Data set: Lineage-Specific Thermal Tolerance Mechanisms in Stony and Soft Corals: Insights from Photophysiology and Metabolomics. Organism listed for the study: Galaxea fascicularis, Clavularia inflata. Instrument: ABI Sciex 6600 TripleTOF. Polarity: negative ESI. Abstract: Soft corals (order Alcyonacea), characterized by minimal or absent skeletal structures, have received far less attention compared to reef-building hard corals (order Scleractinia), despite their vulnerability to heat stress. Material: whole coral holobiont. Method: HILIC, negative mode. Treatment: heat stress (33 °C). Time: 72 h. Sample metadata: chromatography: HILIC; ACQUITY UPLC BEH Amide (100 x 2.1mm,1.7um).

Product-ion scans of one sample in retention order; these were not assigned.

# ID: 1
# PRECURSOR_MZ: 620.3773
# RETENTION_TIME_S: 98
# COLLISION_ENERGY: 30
Ion m/z	I
327.2296	100
546.3326	65
593.3533	32
283.2373	22
201.1497	21
436.2843	11
326.2019	8
218.1054	6
620.3856	5
59.0169	5

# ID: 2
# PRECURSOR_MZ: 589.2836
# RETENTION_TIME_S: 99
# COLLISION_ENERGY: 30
Ion m/z	I
75.0100	100
103.0034	95
545.2646	73
275.1992	52
589.2759	45

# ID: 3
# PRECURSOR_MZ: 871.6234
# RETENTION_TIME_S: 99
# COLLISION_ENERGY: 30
Ion m/z	I
811.6525	100
871.6174	12
780.5951	10
810.6496	10
61.9901	9
709.5034	5
821.5878	4
708.4964	4
780.5731	4
767.5578	2

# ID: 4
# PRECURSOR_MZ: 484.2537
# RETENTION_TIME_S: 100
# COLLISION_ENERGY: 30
Ion m/z	I
484.2511	100
248.1762	24

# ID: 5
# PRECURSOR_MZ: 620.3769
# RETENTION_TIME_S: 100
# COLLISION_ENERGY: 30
Ion m/z	I
327.2270	100
546.3387	99
620.3797	26
301.2180	20
546.3692	18
283.2440	16
201.1493	15
593.3663	14
236.1172	13
218.1048	11

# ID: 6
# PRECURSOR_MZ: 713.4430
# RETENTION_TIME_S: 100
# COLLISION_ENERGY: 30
Ion m/z	I
201.1483	100
275.1952	36
201.1568	24
533.4801	17
119.0327	13
609.1889	12
89.0297	11
533.5142	11
179.0527	10
551.4886	6

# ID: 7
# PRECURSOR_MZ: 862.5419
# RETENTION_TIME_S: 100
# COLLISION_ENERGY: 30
Ion m/z	I
862.5353	100
835.5471	33
788.5395	25
327.2272	24
726.5363	14
835.5032	11
750.5237	10
349.1922	7
752.5531	7
352.2111	5

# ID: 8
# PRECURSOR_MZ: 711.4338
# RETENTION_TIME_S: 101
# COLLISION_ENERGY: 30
Ion m/z	I
201.1492	100
531.1656	37
273.1869	26
607.1696	25
253.0927	17
301.2168	15
711.4359	13
509.2892	11
609.1955	8
503.1593	7

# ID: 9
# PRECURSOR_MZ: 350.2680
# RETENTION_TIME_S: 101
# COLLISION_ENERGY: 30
Ion m/z	I
162.0278	100
154.0143	97
161.0460	80
79.9590	56
88.0407	44
265.1433	38
134.0273	36
93.0347	30
61.9880	25
216.1460	23

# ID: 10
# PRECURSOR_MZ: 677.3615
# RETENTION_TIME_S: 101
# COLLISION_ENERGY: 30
Ion m/z	I
615.3832	100
165.0585	52
167.0870	26

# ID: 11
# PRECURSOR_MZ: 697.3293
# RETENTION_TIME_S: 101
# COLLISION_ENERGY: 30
Ion m/z	I
573.2988	100
617.3272	45
661.3535	22
187.0241	14
169.0883	9
187.0980	5
185.1128	5
99.0060	2

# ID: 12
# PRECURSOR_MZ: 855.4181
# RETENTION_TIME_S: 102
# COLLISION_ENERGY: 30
Ion m/z	I
781.5895	100
855.4246	17
780.5867	16
795.6168	7
734.5320	3
778.5862	3
304.2287	3
494.3634	2
852.6810	2
808.6319	2
